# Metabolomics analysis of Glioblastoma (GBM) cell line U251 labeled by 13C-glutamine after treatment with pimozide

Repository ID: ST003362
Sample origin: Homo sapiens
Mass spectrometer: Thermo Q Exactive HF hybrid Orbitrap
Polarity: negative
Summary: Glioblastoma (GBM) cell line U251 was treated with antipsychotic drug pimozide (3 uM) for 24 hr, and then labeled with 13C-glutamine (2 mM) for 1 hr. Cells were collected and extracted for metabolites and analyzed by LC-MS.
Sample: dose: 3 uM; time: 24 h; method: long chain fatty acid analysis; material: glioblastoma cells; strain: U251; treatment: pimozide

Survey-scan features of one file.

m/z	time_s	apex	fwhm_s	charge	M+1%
530.324	302	1.7e6	0	-	-
234.976	303	2.8e6	2	-	-
232.975	303	2.0e6	3	1	8
496.196	303	1.5e6	3	1	29
236.972	303	9.6e5	1	-	-
394.921	303	7.5e5	1	-	-
636.186	303	7.3e5	2	1	35
218.960	303	2.3e6	2	1	5
255.233	303	9.5e5	81	1	23
204.944	303	9.2e5	2	-	-
460.222	304	2.9e8	34	1	30
249.978	304	3.9e6	5	1	8
291.989	304	1.6e6	5	-	-
235.963	304	5.1e6	4	-	-
277.973	304	2.4e6	4	1	9
221.947	305	2.7e6	6	-	-
263.957	305	1.6e6	6	-	-
207.931	305	8.9e5	12	-	-
252.073	311	5.0e6	3	-	-
542.222	320	1.3e6	25	1	36
458.208	320	9.6e5	50	-	-
330.175	321	9.3e5	8	1	23
251.096	322	7.6e5	3	1	12
623.118	326	8.4e5	3	1	41
389.025	329	1.3e6	3	1	22
209.086	329	8.2e6	3	1	8
301.112	329	3.6e6	3	1	15
232.109	329	2.5e6	47	1	14
536.236	329	1.7e6	50	-	-
476.216	334	2.1e7	48	-	-
478.222	334	1.1e6	47	-	-
477.219	336	6.7e6	48	-	-
349.133	336	1.1e6	3	1	20
298.943	341	1.2e6	4	-	-
241.145	349	1.6e6	8	-	-
330.248	350	8.1e5	7	1	16
329.245	350	4.1e6	7	-	-
343.260	350	2.8e6	7	1	19
427.228	354	9.1e5	10	-	-
253.145	360	1.4e6	8	1	17
